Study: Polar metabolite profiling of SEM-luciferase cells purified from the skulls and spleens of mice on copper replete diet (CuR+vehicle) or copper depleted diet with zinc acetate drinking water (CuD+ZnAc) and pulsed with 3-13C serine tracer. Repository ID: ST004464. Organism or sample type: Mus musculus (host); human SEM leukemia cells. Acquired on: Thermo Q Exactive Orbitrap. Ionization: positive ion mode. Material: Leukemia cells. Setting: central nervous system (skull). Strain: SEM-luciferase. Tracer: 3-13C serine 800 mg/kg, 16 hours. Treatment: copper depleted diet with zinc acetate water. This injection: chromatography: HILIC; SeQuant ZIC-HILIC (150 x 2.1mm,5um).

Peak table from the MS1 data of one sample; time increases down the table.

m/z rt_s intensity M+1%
706.622 714 1.9e5 -
435.954 714 1.8e5 -
358.013 714 1.2e5 -
207.003 714 1.1e5 -
198.075 714 1.1e5 -
247.160 714 1.1e5 -
127.038 715 3.7e5 -
264.064 715 1.6e5 -
184.081 715 1.5e5 -
828.225 716 1.1e6 -
341.990 716 1.3e5 -
138.068 716 1.1e5 -
398.974 718 1.5e5 -
180.086 719 7.7e5 -
830.559 719 2.6e5 -
322.020 719 2.5e5 -
309.154 719 1.9e5 -
119.085 719 1.9e5 -
267.188 719 1.2e5 -
606.050 720 1.3e6 26
322.979 720 8.5e5 -
383.003 720 7.3e5 16
362.968 720 4.2e5 -
152.091 720 1.9e5 -
830.477 720 1.9e5 -
266.043 720 1.8e5 -
628.033 720 1.6e5 -
249.018 720 1.3e5 -
208.168 720 1.2e5 -
345.034 721 4.7e5 -
184.064 721 1.7e5 -
340.012 721 1.6e5 -
830.391 721 1.6e5 119
269.203 721 1.3e5 -
124.999 721 1.2e5 -
217.079 721 1.2e5 -
176.139 722 6.8e5 -
243.959 722 4.9e5 -
206.053 722 4.1e5 -
304.012 722 3.6e5 -
823.564 722 3.1e5 -
396.373 722 2.5e5 -
830.892 722 1.6e5 -
266.959 722 1.6e5 -
829.062 722 1.6e5 -
124.040 722 1.2e5 -
198.036 722 1.2e5 -
219.054 722 1.2e5 -
234.072 723 1.8e5 -
823.397 723 1.8e5 99
187.180 723 1.3e5 -
284.982 723 1.2e5 -
181.990 723 1.2e5 -
147.112 725 2.3e5 -
165.018 725 1.2e5 -
346.036 725 1.1e5 -
681.450 726 1.5e5 -
295.142 726 1.2e5 -
294.106 726 1.1e5 -
428.059 727 8.0e5 15
427.062 727 2.2e5 -
712.187 728 3.0e5 -
352.987 729 1.4e5 -
184.081 729 1.1e5 -
710.903 730 1.2e5 -
564.964 731 7.8e5 24
404.003 731 6.9e5 -
527.909 731 6.8e5 23
522.954 731 6.0e5 -
112.050 731 3.3e5 -
603.902 731 1.9e5 -
443.279 733 3.7e5 -
324.045 733 2.3e5 -
472.310 733 1.1e5 -
402.066 734 9.9e5 14
328.061 734 9.6e5 13
263.080 734 6.1e5 -
486.034 734 4.2e5 21
119.085 734 1.8e5 -
344.033 734 1.8e5 -
252.066 734 1.7e5 -
480.069 734 1.7e5 -
618.416 734 1.6e5 -
712.473 734 1.5e5 -
315.068 734 1.2e5 -
407.021 735 4.2e5 -
351.134 735 1.5e5 -
369.231 738 1.3e6 18
190.162 738 2.8e5 -
185.128 740 2.5e5 -
89.115 740 1.2e5 -
119.085 743 1.7e5 -
617.664 744 1.1e5 -
446.057 745 1.4e5 -
614.982 745 1.4e5 -
357.233 747 2.1e5 -
142.938 748 1.4e5 -
112.086 748 1.2e5 -
164.920 748 1.1e5 -
473.235 748 1.1e5 -
334.063 749 1.2e5 -
830.725 750 1.2e5 -
994.085 754 1.1e5 -
119.085 755 1.6e5 -
134.100 756 2.9e5 -
70.065 756 2.8e5 -
446.069 756 2.3e5 -
119.085 758 1.7e5 -
128.106 758 1.4e5 -
453.929 759 2.0e5 -
255.091 759 2.0e5 -
137.070 761 4.7e5 -
386.073 761 1.3e5 -
257.000 762 2.1e5 -
382.111 762 1.2e5 -
177.086 763 1.2e5 -
988.859 765 1.1e5 -
250.032 766 1.0e6 10
404.987 766 5.7e5 -
598.033 766 5.4e5 19
422.013 766 1.5e5 -
602.989 766 1.2e5 -
189.134 768 1.1e6 -
604.970 768 8.8e5 30
562.960 768 7.3e5 -
587.962 768 5.8e5 -
547.932 768 4.8e5 -
565.942 768 4.2e5 21
567.914 768 3.7e5 -
580.970 768 2.7e5 -
390.939 768 2.3e5 -
643.909 768 2.1e5 -
119.085 768 1.6e5 -
988.624 770 2.2e5 -
152.056 771 2.6e5 -
988.802 771 1.8e5 -
588.957 772 3.2e5 21
119.085 772 1.7e5 -
366.048 773 1.1e6 16
524.968 773 5.9e5 38
933.696 773 1.4e5 -
993.684 773 1.2e5 -
568.917 773 1.2e5 -
444.006 775 6.2e5 17
364.049 775 3.0e5 -
371.003 775 2.9e5 -
988.506 775 2.5e5 -
585.926 775 2.4e5 -
331.016 775 2.3e5 -
307.065 775 1.5e5 -
988.565 776 1.7e5 -
119.085 777 1.8e5 -
989.040 778 1.2e5 -
933.751 783 1.5e5 -
988.447 784 2.3e5 -
988.917 784 1.4e5 -
988.859 785 1.6e5 -
367.075 786 8.8e5 -
477.034 786 3.4e5 -
144.101 786 1.4e5 -
442.338 786 1.2e5 -
119.085 792 1.6e5 -
988.742 793 3.3e5 -
988.684 795 2.4e5 -
618.290 797 1.1e5 -
176.102 799 5.5e5 -
159.076 799 5.5e5 -
258.102 799 5.1e5 -
333.072 799 1.4e5 -
164.920 800 1.5e5 -
142.947 802 1.2e5 -
179.034 802 1.1e5 -
162.008 804 1.4e5 -
128.953 805 1.7e5 -
124.041 807 1.8e5 -
617.914 809 1.6e5 -
457.295 809 1.5e5 -
429.264 810 3.2e5 26
706.049 810 1.5e5 -
325.146 811 2.3e5 -
734.949 811 1.7e5 -
119.085 811 1.6e5 -
463.978 811 1.6e5 -
222.036 813 1.6e5 -
385.053 814 4.8e5 -
138.018 814 1.4e5 -
73.902 814 1.3e5 -
268.037 814 1.1e5 -
73.901 814 1.1e5 -
194.044 816 1.3e6 9
286.046 816 1.3e6 12
212.053 816 9.5e5 -
258.053 816 9.1e5 12
380.110 816 8.1e5 -
366.022 816 6.1e5 18
240.046 816 3.3e5 -
687.078 816 2.6e5 33
660.138 816 2.0e5 -
176.033 816 2.0e5 -
681.068 816 1.6e5 -
555.113 816 1.6e5 -
706.193 816 1.4e5 -
425.117 816 1.3e5 -
156.028 816 1.2e5 -
339.087 816 1.2e5 -
463.069 816 1.2e5 -
119.085 817 1.9e5 -
166.049 817 1.8e5 -
152.033 817 1.3e5 -
407.032 817 1.2e5 -
147.105 818 2.3e5 -
419.059 819 2.2e5 -
621.661 819 1.4e5 -
258.102 820 3.1e5 -
779.943 820 2.6e5 -
617.789 820 1.6e5 -
131.085 820 1.2e5 -
779.669 821 7.2e5 -
857.441 821 3.9e5 -
952.497 821 2.2e5 -
780.034 821 2.1e5 -
952.384 821 2.0e5 -
588.097 821 1.2e5 -
170.092 821 1.1e5 -
857.240 823 2.7e5 -
952.608 823 2.4e5 -
399.122 823 1.7e5 -
388.003 823 1.4e5 -
490.121 823 1.2e5 -
708.453 823 1.1e5 -
112.075 824 2.1e5 -
659.944 824 1.8e5 -
149.119 824 1.1e5 -
147.118 825 3.7e5 -
120.101 825 3.2e5 -
101.107 825 1.1e5 -
779.214 826 1.8e5 -
857.842 826 1.3e5 -
709.939 826 1.3e5 -
137.116 826 1.1e5 -
714.860 827 8.5e5 -
779.760 827 5.3e5 -
257.227 827 2.8e5 -
251.129 827 2.3e5 -
293.208 827 2.0e5 -
712.189 827 1.7e5 -
136.099 827 1.2e5 -
714.609 828 1.1e6 -
129.102 828 8.8e5 -
714.443 828 6.6e5 164
191.102 828 5.1e5 -
779.396 828 4.9e5 -
148.109 828 4.6e5 -
715.027 828 4.3e5 -
358.184 828 3.7e5 -
129.138 828 3.7e5 -
714.359 828 3.3e5 -
779.305 828 3.1e5 -
857.341 828 3.0e5 -
857.641 828 2.2e5 -
154.123 828 2.2e5 -
710.331 828 2.1e5 -
659.636 828 1.9e5 -
315.174 828 1.7e5 -
210.106 828 1.7e5 -
119.085 828 1.5e5 -
209.073 828 1.3e5 -
191.076 830 7.1e5 -
169.094 830 6.4e5 -
147.106 830 3.6e5 -
659.559 830 2.0e5 -
359.147 830 1.3e5 -
659.791 832 2.2e5 -
147.160 832 1.2e5 -
714.526 833 8.9e5 -
714.943 833 5.1e5 -
779.851 833 4.0e5 -
245.227 833 2.6e5 -
857.542 833 2.6e5 -
112.112 833 2.6e5 -
827.891 833 2.0e5 -
952.720 833 2.0e5 -
659.714 833 1.9e5 -
779.578 834 6.3e5 -
128.070 834 4.9e5 -
952.831 835 1.9e5 -
779.488 837 6.4e5 -
157.169 837 5.7e5 -
147.107 837 2.4e5 -
119.085 837 2.3e5 -
952.385 837 1.8e5 -
857.141 838 1.5e5 -
857.742 841 2.1e5 -
659.867 841 1.9e5 -
349.024 841 1.1e5 -
179.034 841 1.1e5 -
366.048 845 4.0e5 -
617.914 847 1.6e5 -
828.559 847 1.2e5 -
710.474 847 1.1e5 -
118.090 852 1.1e5 -
857.140 853 1.3e5 -
828.058 854 1.6e5 -
621.660 854 1.2e5 -
952.831 854 1.1e5 -
175.106 855 1.3e5 -
713.440 855 1.2e5 -
253.090 855 1.2e5 -
158.092 856 9.2e5 9
130.097 856 4.5e5 -
238.110 856 1.3e5 -
70.065 858 3.3e5 -
219.079 859 2.2e5 -
138.105 859 1.8e5 -
617.789 859 1.2e5 -
175.110 860 6.6e5 -
219.106 860 2.5e5 -
167.103 860 1.4e5 -
197.100 861 7.7e5 -
177.122 861 3.6e5 -
175.057 861 1.6e5 -
207.107 861 1.4e5 -
184.123 862 7.3e5 -
428.011 862 6.2e5 -
175.112 862 5.5e5 -
175.108 862 2.5e5 -
828.392 862 1.8e5 -
175.131 862 1.5e5 -
112.086 862 1.3e5 -
127.097 862 1.2e5 -
176.115 863 1.4e6 -
184.129 863 2.9e5 -
122.084 863 1.2e5 -
119.085 866 1.9e5 -
157.108 866 1.1e5 -
706.049 867 1.2e5 -
175.054 867 1.2e5 -
706.336 868 1.2e5 -
117.113 869 1.3e5 -
118.090 874 1.1e5 -
521.031 876 3.6e5 21
779.669 877 1.4e5 -
618.165 877 1.1e5 -
179.034 889 1.1e5 -
779.487 894 1.1e5 -
714.525 903 1.1e5 85
119.085 904 1.9e5 -
714.777 907 1.2e5 -
621.160 914 1.1e5 69
434.931 919 2.2e5 -
429.976 921 5.1e5 15
456.912 921 3.7e5 18
475.941 921 1.6e5 -
450.904 921 1.1e5 -
497.922 922 1.2e5 -
119.085 927 2.0e5 -
617.789 936 1.2e5 -
119.085 937 2.2e5 -
714.527 940 1.5e5 -
714.610 941 1.6e5 -
710.331 942 2.3e5 -
714.694 944 1.7e5 -
119.085 947 2.4e5 -
621.661 947 1.5e5 -
621.285 948 1.7e5 -
618.165 953 1.1e5 -
798.967 956 1.7e5 -
399.373 956 1.3e5 -
617.915 958 2.3e5 -
712.044 958 1.5e5 -
431.359 960 4.8e5 -
710.045 960 3.8e5 -
116.045 960 1.9e5 -
799.971 960 1.1e5 -
709.902 961 3.8e5 -
714.695 963 1.5e5 -
289.239 964 2.8e5 -
436.316 964 2.1e5 -
340.196 964 1.1e5 -
621.409 966 2.6e5 -
383.380 966 2.5e5 31
714.778 966 1.1e5 -
827.891 967 2.0e5 -
706.192 967 1.5e5 -
194.084 967 1.5e5 -
273.246 968 5.1e5 -
709.758 968 3.4e5 -
119.085 968 2.5e5 -
284.187 968 1.5e5 -
203.061 968 1.3e5 -
217.188 968 1.1e5 -
324.203 970 4.2e5 -
828.059 970 2.0e5 78
618.040 970 1.5e5 -
710.475 970 1.4e5 -
339.248 971 1.9e5 -
118.089 971 1.5e5 -
709.615 971 1.3e5 -
415.367 974 1.1e5 -
432.362 976 1.2e5 -
